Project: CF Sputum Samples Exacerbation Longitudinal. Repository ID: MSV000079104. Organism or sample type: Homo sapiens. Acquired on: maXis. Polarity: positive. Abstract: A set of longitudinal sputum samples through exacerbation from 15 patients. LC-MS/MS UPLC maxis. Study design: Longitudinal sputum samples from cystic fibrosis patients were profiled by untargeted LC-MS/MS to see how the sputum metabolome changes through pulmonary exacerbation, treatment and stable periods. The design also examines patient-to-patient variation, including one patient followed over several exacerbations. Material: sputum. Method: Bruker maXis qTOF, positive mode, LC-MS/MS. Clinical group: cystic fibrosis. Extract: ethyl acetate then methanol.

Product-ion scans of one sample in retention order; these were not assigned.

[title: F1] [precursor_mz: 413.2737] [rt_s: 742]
# Peak m/z,Abundance %
150.1323,100
247.0311,47
151.0036,45
169.0864,42
373.1867,38
281.2137,36
413.2769,33
230.0633,31
277.1767,30
194.0962,25
373.1483,25
345.2529,25
105.9028,4

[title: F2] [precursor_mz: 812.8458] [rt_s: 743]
# Peak m/z,Abundance %
150.1287,100
226.9574,50
151.1323,34
472.9114,25
474.9388,24
404.9239,24
498.8994,24
787.8409,23
542.9330,21
540.8983,20
469.9361,19
430.9230,18
537.9148,16
134.0998,15
608.8840,15
312.9425,14
547.8383,14
672.6267,14
676.8695,14
642.1604,14
267.1208,13
369.2028,13
474.9071,13
809.6987,13
129.9858,12
270.9847,12
407.9630,12
227.9521,12
227.0515,12
696.6631,12
265.9637,11
269.9614,11
403.9531,11
499.8901,11
404.9577,11
135.1068,11

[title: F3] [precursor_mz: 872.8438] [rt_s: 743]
# Peak m/z,Abundance %
226.9508,100
362.9317,87
770.8623,56
599.8976,55
678.9073,53
270.9780,50
794.8110,50
737.4005,49
602.8780,48
135.0579,46
449.9061,44
515.9061,44
808.8997,44
352.9014,42
687.7566,42
692.8443,42
738.3032,42
381.3040,42
706.8223,42
401.9357,40
566.9232,39
676.8813,39
665.8770,38
718.7880,38
472.9121,37
600.8873,37
778.1234,37
605.9115,36
692.8076,36
737.4707,36
739.1092,36
764.8292,36
420.8816,35
498.8978,35
566.8776,35
809.8170,35

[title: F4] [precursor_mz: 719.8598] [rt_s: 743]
# Peak m/z,Abundance %
226.9536,100
447.9052,91
498.9072,75
378.9080,74
512.9134,65
430.9198,62
472.9035,58
515.9005,58
362.9316,56
542.9071,54
513.9686,54
406.1962,48
158.9645,47
243.9464,46
309.9835,46
535.9229,46
311.9283,45
315.0086,44
585.8963,44
200.9543,40
392.0621,40
516.9391,39
448.9357,37
513.2200,37
514.8806,37
266.9679,37
516.8920,37
242.9319,35
265.9642,35
446.8992,35
463.8800,35
676.8694,35
634.8685,34
669.1987,34
693.8766,34
349.1354,33

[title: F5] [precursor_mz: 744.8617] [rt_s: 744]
# Peak m/z,Abundance %
472.9100,100
226.9559,92
401.9351,70
362.9308,61
474.9425,55
200.9528,55
608.8829,49
540.8973,46
378.9023,45
336.9272,42
375.3196,35
242.9287,34
719.9036,34
211.0974,34
265.9626,34
469.9334,34
641.3890,34
135.0051,33
513.9641,33
381.2885,32
444.8547,32
665.8256,32
174.9382,31
741.3997,31
405.9240,30
493.9320,30
607.5145,30
742.5814,30
537.9142,29
430.9243,28
446.9013,28
506.8646,28
184.0781,28
270.9784,28
150.1245,27
343.1298,27

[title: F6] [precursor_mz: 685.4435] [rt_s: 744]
# Peak m/z,Abundance %
226.9529,100
685.4446,54
265.9621,33
135.0057,30
221.1467,22
216.9328,21
656.1654,21
129.9858,20
362.9277,20
646.7478,20
329.2567,20
464.8578,20
681.5753,20
682.5506,19
244.9398,19
560.8645,19
401.9396,19
158.9638,18
461.2434,18
619.5355,18
329.1628,17
348.0096,17
243.9410,17
465.2227,17
648.4850,16
585.5543,15
683.4330,15
269.0923,15
306.9825,15
618.3937,15
150.1269,14
366.9196,14
294.9403,14
338.9144,14
374.0522,14
683.5407,14

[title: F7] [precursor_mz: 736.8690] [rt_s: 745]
# Peak m/z,Abundance %
226.9537,100
362.9312,82
430.9214,53
158.9648,49
432.9323,38
582.8605,35
498.9163,35
635.9019,33
260.9539,31
324.1380,30
601.1933,30
537.9151,29
216.9259,29
270.9334,28
401.9476,28
720.3469,28
434.8998,27
420.8892,26
602.5946,26
670.8214,26
702.8754,26
278.9422,25
733.4282,25
393.2333,24
645.0433,24
270.9891,23
294.9456,23
466.9585,23
728.8219,23
512.9630,23
558.0401,23
734.3987,22
200.9529,21
363.0756,21
363.9407,21
452.3959,21

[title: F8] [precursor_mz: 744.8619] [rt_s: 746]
# Peak m/z,Abundance %
472.9117,100
226.9541,93
474.9448,66
469.9470,57
158.9694,39
401.9505,39
404.9132,35
406.9654,32
430.9242,28
265.9642,27
428.2805,27
540.9473,27
184.0700,24
227.9701,24
355.1894,24
537.9271,24
744.8673,24
718.8521,23
484.9809,23
731.7207,23
238.1138,23
404.9681,22
742.6752,22
270.9784,22
338.9694,21
362.9294,21
431.9211,21
473.9427,21
540.6558,20
676.8657,20
742.5814,20
336.9308,20
470.9422,19
607.9020,19
249.2225,19
361.2690,19

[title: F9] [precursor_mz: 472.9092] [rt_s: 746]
# Peak m/z,Abundance %
135.0058,100
200.9548,86
471.3361,78
265.9721,72
251.1269,62
234.9612,57
129.9880,55
130.9929,52
123.0425,48
249.1094,47
441.2312,42
292.0866,41
405.1299,41
226.9548,38
298.9117,38
330.8910,38
286.0267,36
417.3990,36
201.9571,35
240.9198,35
365.0236,33
383.2496,32
117.0530,29
457.8304,29
188.9076,28
362.9277,25
224.9124,16
452.6795,6

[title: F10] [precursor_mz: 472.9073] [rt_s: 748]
# Peak m/z,Abundance %
135.0035,100
200.9556,82
309.1902,39
429.2283,38
137.0543,36
471.3529,36
166.9324,35
158.9635,34
132.9844,31
339.1526,31
179.0740,28
209.0781,27
270.9859,27
369.2032,27
386.2829,27
330.8910,27
129.9858,26
226.9533,26
202.9539,25
181.0851,24
471.3122,24
471.3856,22
334.9654,21
361.1555,19
404.1852,19
420.8582,19
247.9454,18
199.0292,7

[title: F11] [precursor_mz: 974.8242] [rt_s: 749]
# Peak m/z,Abundance %
430.9163,100
566.8992,80
226.9548,72
630.6240,61
498.9022,56
634.8896,46
362.9275,43
264.2709,35
954.7258,31
649.6393,30
631.6381,28
612.6433,26
792.6789,26
613.6271,25
393.2017,23
365.9243,19
702.8913,17
270.9845,16
243.9317,16
417.3258,16
502.8802,16
567.9018,16
381.9767,16
541.9198,16
813.8398,15
282.2794,15
198.9843,14
434.6550,14
568.9056,14
632.6234,14
837.6386,14
325.2174,14
648.6421,14
703.8598,14
158.9610,14
839.8461,14

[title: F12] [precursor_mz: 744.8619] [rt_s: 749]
# Peak m/z,Abundance %
226.9552,100
336.9327,86
200.9529,76
430.9110,48
472.9070,45
401.9528,40
406.9595,39
270.9799,39
266.9647,36
158.9668,34
362.9343,32
191.0802,29
413.2823,26
185.0704,25
338.9730,25
625.8744,25
294.9275,24
298.9220,23
409.1658,23
448.1180,23
744.8664,23
404.9187,23
106.9499,22
227.9581,22
679.6387,22
199.9793,22
228.9718,21
176.0719,21
334.9544,20
184.0781,20
436.9900,20
498.9116,20
337.9412,20
707.3885,19
728.4888,19
359.2556,19

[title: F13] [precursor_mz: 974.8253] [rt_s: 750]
# Peak m/z,Abundance %
430.9193,100
630.6224,83
631.6181,82
498.9034,64
226.9530,57
566.8938,46
362.9316,40
955.7397,34
634.8903,29
431.9237,26
702.8667,26
158.9719,22
294.9433,22
770.8381,22
566.3641,20
556.8560,19
558.8632,19
121.0659,19
265.2732,19
647.8263,18
641.1572,17
954.7298,16
362.6624,16
228.9538,15
264.2723,15
974.8206,15
699.8290,15
291.1554,15
567.9056,15
613.6143,15
635.8668,15
135.0024,15
252.2699,15
752.7849,15
498.1473,14
632.6255,14

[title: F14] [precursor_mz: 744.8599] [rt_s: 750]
# Peak m/z,Abundance %
226.9561,100
404.9241,59
474.9473,59
200.9530,45
472.9076,42
265.9648,37
294.9360,32
469.9265,28
604.5602,26
135.0081,24
181.0824,21
362.9321,21
406.9576,21
186.1169,20
333.1902,20
175.0372,19
537.9536,19
129.9858,18
473.9225,18
401.9513,17
541.9430,17
608.2161,16
610.9333,16
434.8942,15
606.9161,15
159.9713,15
184.0754,15
243.9503,15
158.9674,15
476.8762,15
167.0070,14
270.9786,14
448.9525,14
537.9191,14
643.8207,14
336.9264,14

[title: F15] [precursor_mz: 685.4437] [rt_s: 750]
# Peak m/z,Abundance %
685.4410,100
226.9536,48
200.9599,25
345.9410,17
90.9776,17
345.2529,17
343.9487,16
561.3925,16
362.9353,15
135.0056,15
414.2296,15
284.3059,15
430.8957,15
578.8842,15
276.9846,14
124.9951,14
366.9053,14
434.8971,14
263.1220,13
620.5533,13
650.4326,13
378.9217,13
195.1095,13
333.9535,12
437.9140,12
345.2159,12
422.8939,12
329.2567,12
216.9289,11
388.8452,11
440.8676,11
683.4195,11
413.2580,11
540.3920,11
595.8959,11
265.9622,11

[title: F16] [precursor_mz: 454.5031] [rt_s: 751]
# Peak m/z,Abundance %
454.5027,100
254.2893,38
258.2874,27
226.2528,25
230.2491,24
227.2652,20
414.2781,17
255.2786,16
436.4864,16
103.9599,16
388.2097,15
158.9660,14
286.3251,14
437.4889,14
162.9401,14
198.2242,14
247.0968,13
202.2186,13
322.8708,13
118.9728,13
225.0706,12
367.1865,12
366.4128,12
413.2735,12
319.1517,11
438.4890,11
212.2382,10
408.9524,10
240.2623,9
282.3329,9
389.1514,8
252.7158,7
238.7715,6
450.8015,5
258.1964,2

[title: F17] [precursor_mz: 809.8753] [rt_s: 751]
# Peak m/z,Abundance %
150.1288,100
226.9545,53
469.9276,35
430.9218,29
158.9666,27
472.9083,25
294.9441,25
200.9527,24
404.9235,24
265.9634,20
544.0577,19
268.9552,17
403.9611,16
336.9368,16
135.0016,14
362.9361,14
135.1014,13
242.9505,13
401.9410,13
514.9120,13
255.9436,12
270.9859,12
266.9744,12
466.2234,12
246.0780,12
329.1592,11
333.9559,11
400.8750,11
540.9053,11
146.9929,11
208.0033,11
807.4626,11
151.1304,11
228.9598,11
252.0992,11
375.9600,10

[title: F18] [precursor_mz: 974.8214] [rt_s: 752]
# Peak m/z,Abundance %
430.9164,100
630.6218,77
566.8945,47
702.8720,47
226.9578,44
631.6308,35
474.9311,31
634.8901,30
498.9058,29
362.9294,25
770.8711,24
612.5972,22
159.0463,21
559.8704,20
613.6123,20
548.9148,19
632.6219,19
227.9581,19
270.9760,19
591.5243,19
266.9875,18
432.9182,18
663.7833,18
294.9411,17
608.8911,17
955.7350,17
158.9651,17
476.9544,16
264.2713,16
640.0289,16
671.6360,16
813.9282,16
431.9663,15
540.8991,15
904.7563,15
914.8772,15

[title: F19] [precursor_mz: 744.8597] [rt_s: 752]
# Peak m/z,Abundance %
472.9135,100
540.8929,79
404.9179,55
226.9503,50
336.9320,43
135.0047,40
469.9308,36
430.9167,36
294.9405,35
401.9386,35
362.9357,32
265.9688,30
288.2896,26
676.8865,26
474.9460,25
406.9629,24
129.9880,23
227.9515,21
405.9297,21
579.9142,19
418.0498,19
610.9235,19
634.8760,19
742.6520,19
200.9535,18
276.9316,18
674.6102,18
693.8347,18
268.9683,17
325.0595,17
591.5150,17
472.9673,17
407.7098,17
605.5539,17
647.9023,16
228.9568,15

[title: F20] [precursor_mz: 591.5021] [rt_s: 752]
# Peak m/z,Abundance %
591.5092,100
434.8983,41
201.1293,25
589.4389,22
277.1966,22
200.9543,21
355.2982,20
281.2571,19
135.0008,18
226.9540,18
252.9753,17
588.4377,17
406.9827,17
158.9711,16
123.0403,16
368.9161,16
265.9641,16
407.9107,16
589.5434,16
298.9076,15
216.9260,14
364.9247,14
532.4088,14
293.1693,13
230.9305,12
525.3057,12
506.8646,12
270.9859,11
545.4512,11
208.9544,11
575.3606,10
527.3969,9
561.7698,8
273.1853,7
561.8783,7
568.5544,6

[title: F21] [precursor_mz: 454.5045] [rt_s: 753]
# Peak m/z,Abundance %
454.5023,100
226.2546,50
198.2270,47
254.2842,31
436.4891,23
162.9452,20
371.1700,19
140.9587,18
282.3299,18
338.3833,17
296.3401,16
315.1574,16
230.2599,15
183.0184,15
338.8668,15
394.4283,15
231.2476,14
182.9646,14
310.3497,14
330.8910,14
343.8860,14
255.2881,13
233.0554,13
265.7434,13
135.0024,12
301.1420,12
180.9833,11
384.1775,11
230.2492,10
317.1993,8
259.2816,8
437.5060,8
279.7572,7
202.2230,7
437.5351,7
179.1167,5

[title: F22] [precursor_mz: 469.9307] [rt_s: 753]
# Peak m/z,Abundance %
129.9877,100
158.9678,39
467.5033,32
175.0435,25
200.9533,25
222.8815,23
330.9055,23
197.9738,22
265.9688,20
189.0553,19
277.2165,19
279.9003,19
238.9960,17
227.9551,16
216.9230,16
255.1419,15
266.9647,14
339.1013,14
132.9890,13
289.1756,13
256.2684,12
429.2365,9
261.1404,7
467.6942,6
227.1745,5

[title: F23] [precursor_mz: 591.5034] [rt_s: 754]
# Peak m/z,Abundance %
591.5024,100
226.9536,70
298.9169,41
436.9067,35
366.9166,34
589.6501,33
589.3895,33
135.0020,29
174.9435,29
265.9576,29
306.2089,29
349.1726,28
162.9427,28
200.9526,28
348.2621,27
317.0929,26
227.9551,24
588.4619,24
235.1321,23
398.8852,23
217.1077,22
504.8727,22
301.2146,22
407.2156,22
362.9467,21
554.8665,21
413.1042,21
160.9671,20
371.9190,20
458.3799,20
472.3540,20
385.1924,19
251.0102,18
336.9461,18
420.8541,18
350.2296,18

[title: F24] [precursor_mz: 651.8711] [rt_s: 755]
# Peak m/z,Abundance %
226.9544,100
242.9300,36
294.9302,36
268.3159,32
216.9289,28
284.3328,26
243.9416,24
283.3309,24
211.2420,22
371.3129,21
128.9554,20
227.9624,20
158.9690,19
520.2911,19
315.1609,19
400.8671,19
135.0071,18
244.9794,18
422.8857,18
456.8387,18
309.9905,18
330.0300,18
649.3791,17
197.9777,17
282.3250,16
324.3601,16
328.9101,16
396.8804,16
362.9353,15
336.9297,15
496.5495,15
649.4557,15
311.9329,14
448.9525,14
378.9201,14
648.4394,14

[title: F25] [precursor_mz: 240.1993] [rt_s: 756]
# Peak m/z,Abundance %
223.1400,100
125.0930,66
168.0838,64
178.1617,62
153.1041,52
173.0743,52
181.1520,49
108.0828,47
128.9803,46
184.0997,43
191.0307,43
194.1072,37

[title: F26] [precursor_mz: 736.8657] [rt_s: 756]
# Peak m/z,Abundance %
226.9527,100
498.9058,68
294.9390,53
270.9811,46
364.9247,42
702.8754,42
447.9116,40
613.8884,39
381.2924,38
382.3268,35
566.9100,35
383.2224,34
135.0059,33
265.9771,33
269.9614,33
362.9416,33
601.8620,33
573.1954,32
691.0173,32
243.9348,32
396.8923,32
197.9805,31
561.9632,31
607.6420,30
646.8237,30
567.8902,30
734.0536,30
404.9177,29
461.8976,29
530.8761,29
269.1413,28
414.8576,28
728.7950,28
379.9218,28
393.0597,28
378.9100,27

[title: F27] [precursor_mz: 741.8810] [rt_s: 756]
# Peak m/z,Abundance %
226.9541,100
265.9641,96
336.9305,79
200.9532,63
362.9289,25
498.9072,23
158.9668,22
404.9257,21
401.9440,20
186.1251,18
739.4609,17
472.8992,16
197.9746,16
294.9348,16
738.4979,16
380.9194,15
337.0155,15
706.8382,15
582.8750,14
208.0722,13
461.9018,13
707.9815,13
556.8419,13
515.9016,13
228.9568,13
321.2457,13
473.9211,13
541.3733,12
728.8434,12
231.0636,12
698.3504,12
583.8844,12
466.8768,12
469.9248,12
242.9287,11
474.9615,11

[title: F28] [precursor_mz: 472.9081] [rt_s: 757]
# Peak m/z,Abundance %
135.0046,100
129.9888,85
270.9810,68
200.9561,62
132.9913,38
311.1882,37
130.9883,34
197.9765,34
111.0849,32
471.1005,32
265.9608,31
352.8902,31
435.2195,30
172.1095,30
202.9936,29
471.3428,28
158.9635,24
240.9198,23
226.9436,23
470.9234,21
407.2919,20
457.2131,17
345.0902,15

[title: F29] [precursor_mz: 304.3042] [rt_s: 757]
# Peak m/z,Abundance %
91.0574,100
212.2380,52
213.2367,29
233.1162,24
261.1372,24
204.1805,11
186.2065,3

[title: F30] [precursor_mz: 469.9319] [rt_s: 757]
# Peak m/z,Abundance %
129.9893,100
158.9655,62
467.5045,43
265.9641,40
200.9568,27
90.9776,24
216.9230,23
283.1126,23
257.2683,22
333.0013,22
193.0910,21
130.9906,20
336.1830,20
409.2624,19
242.2189,19
197.9747,18
280.9201,17
279.1051,16
131.9948,16
281.1470,16
214.2173,15
150.1269,14
172.1121,14
421.8672,14
123.0425,14
388.8335,14
226.9526,13
302.9406,13
385.1689,11
201.8411,10
448.1728,8
463.1345,8
72.0799,7
315.2174,2

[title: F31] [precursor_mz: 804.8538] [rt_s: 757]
# Peak m/z,Abundance %
226.9596,100
530.8701,58
362.9293,48
598.8430,34
469.9263,28
437.2188,26
404.9217,26
242.9256,24
370.8720,24
430.9153,23
702.8596,22
704.8765,22
381.1175,21
336.9355,21
517.1499,20
431.9333,20
514.8804,20
498.9088,19
529.2587,19
802.7162,19
791.8176,18
672.8285,18
708.9774,18
423.3442,18
598.9946,17
610.8694,17
602.8292,16
730.1926,16
367.0683,16
608.8789,16
801.5694,16
802.5676,16
135.0024,15
200.9599,15
394.9044,15
466.5027,15

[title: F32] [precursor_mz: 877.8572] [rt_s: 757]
# Peak m/z,Abundance %
226.9551,100
265.9657,80
472.9037,68
430.9235,60
336.9343,45
874.6567,41
404.9398,39
362.9279,38
242.9380,38
217.1048,36
401.9315,36
256.2398,35
272.9880,34
289.1587,34
215.9539,32
470.9407,32
158.9671,31
282.9820,31
469.9738,29
150.1342,28
200.9515,28
463.2373,28
281.1069,27
227.9491,27
541.8920,27
403.0057,26
697.1045,26
595.9056,26
498.9066,25
566.9089,24
816.6387,23
856.8066,23
216.9142,23
491.4847,23
499.9212,23
734.0536,23

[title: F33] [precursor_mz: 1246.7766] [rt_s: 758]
# Peak m/z,Abundance %
226.9540,100
770.8870,50
523.0138,50
266.9744,46
770.8498,45
906.8360,44
634.8991,43
1101.7075,42
989.4399,40
159.9638,39
498.9161,38
702.8832,38
624.8541,37
702.8385,37
908.8435,37
838.8717,36
158.9668,35
705.9548,35
1153.7604,35
401.0145,33
706.8223,33
775.5551,33
839.8646,33
1189.9009,33
974.8162,31
903.6851,30
1042.8381,30
1058.9425,30
995.7225,30
431.9291,29
598.8874,29
838.9985,29
948.8242,29
975.8279,29
994.7720,29
669.0906,28

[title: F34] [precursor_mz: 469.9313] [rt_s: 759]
# Peak m/z,Abundance %
129.9880,100
200.9517,49
226.9514,43
324.0699,36
197.9803,33
467.5054,31
199.1415,31
265.9676,31
268.0714,30
287.0339,30
217.1077,29
130.9906,28
132.9890,24
421.8754,23
240.9198,19
381.1991,19
343.2294,18
218.9179,17
243.1397,16
238.9530,15
172.1147,12
130.0334,6

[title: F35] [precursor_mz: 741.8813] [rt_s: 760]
# Peak m/z,Abundance %
265.9645,100
362.9311,96
200.9557,94
226.9543,80
404.9179,60
158.9653,41
294.9453,41
556.8701,36
401.9406,36
336.9280,31
472.9063,29
739.7803,28
504.8861,25
119.0141,24
430.9124,23
465.2398,22
739.5988,21
373.1598,21
498.8983,20
179.9700,20
242.9333,20
709.4438,20
575.3367,19
357.1576,19
268.9631,18
469.9203,18
135.0014,17
178.0263,17
283.0958,17
576.9036,17
739.5259,17
333.9539,16
685.5142,16
430.9494,16
673.9229,16
381.2932,15

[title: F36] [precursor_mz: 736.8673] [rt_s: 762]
# Peak m/z,Abundance %
226.9515,100
362.9264,62
430.9129,53
465.2184,34
158.9670,34
460.9314,34
352.9201,32
580.9163,31
702.8721,31
375.2580,30
294.9414,29
612.8386,29
733.4821,29
381.3002,28
568.9103,28
669.5333,28
395.8463,28
643.2098,27
471.9951,26
498.8978,26
626.8257,26
242.9225,25
437.1938,25
530.8715,25
706.8223,25
270.9826,24
463.8757,24
698.7922,23
703.8466,23
479.2128,23
566.8978,23
382.2996,22
570.8915,22
398.1700,21
734.8436,21
586.9373,20

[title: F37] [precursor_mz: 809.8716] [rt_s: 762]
# Peak m/z,Abundance %
150.1273,100
226.9523,55
404.9223,38
401.9472,32
265.9644,32
472.8991,27
336.9294,26
283.9772,19
430.9140,17
151.1287,17
624.5308,17
129.9926,16
120.9914,15
448.9483,15
227.9581,15
469.9343,15
362.9309,14
242.9256,14
408.9766,14
402.9591,14
677.5753,14
158.9711,13
333.9608,12
566.8805,12
639.8527,12
807.5927,12
106.9478,11
337.2640,11
606.5681,11
239.9569,11
243.9455,11
353.1145,11
475.1436,10
759.7740,10
346.9820,10
540.9427,10

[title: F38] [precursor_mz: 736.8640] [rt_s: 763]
# Peak m/z,Abundance %
158.9621,100
362.9323,96
226.9559,78
430.9290,69
498.8954,61
306.9686,41
336.9514,38
338.9730,37
424.8606,37
538.9265,37
197.9749,36
276.9415,36
464.8965,36
336.9270,35
381.3069,35
393.9045,34
396.8963,34
375.9380,34
734.5120,33
556.8325,32
288.9489,31
600.8615,31
583.8772,31
732.3668,31
465.2279,30
702.8624,30
294.9382,29
437.1772,29
535.1031,29
692.7867,29
463.8843,27
645.8371,27
259.9229,27
653.0593,27
694.8993,27
447.9621,26

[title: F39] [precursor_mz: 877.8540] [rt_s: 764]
# Peak m/z,Abundance %
336.9335,100
226.9524,78
158.9651,56
362.9302,54
472.9168,52
540.8895,41
472.9019,36
608.8862,36
430.9199,35
217.1107,34
293.1284,32
401.9587,30
265.9638,29
406.9667,28
424.9140,28
537.9242,28
466.9585,28
567.8997,28
469.9265,27
129.9948,27
238.0463,27
432.9306,27
556.8607,27
847.5055,26
404.9239,26
715.0898,26
741.1071,25
809.5905,25
135.0071,25
268.9683,24
640.8599,24
566.9050,24
221.0757,23
534.9697,23
808.5917,23
814.6721,23

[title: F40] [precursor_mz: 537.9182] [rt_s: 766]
# Peak m/z,Abundance %
200.9550,100
265.9685,63
226.9545,57
158.9657,48
129.9894,38
331.2659,35
200.9797,32
267.9737,32
144.9299,30
330.8910,28
269.1445,27
482.5174,26
197.9784,25
269.1217,25
437.1897,25
127.1089,23
520.5890,23
283.3303,22
518.3318,22
432.2021,21
196.9765,21
221.9703,21
492.5574,21
336.9936,20
281.2905,20
254.2874,20
282.3162,20
199.9906,19
277.0343,19
535.2827,19
191.0389,19
347.1785,19
536.3100,19
379.0030,18
242.9225,17
366.1309,16
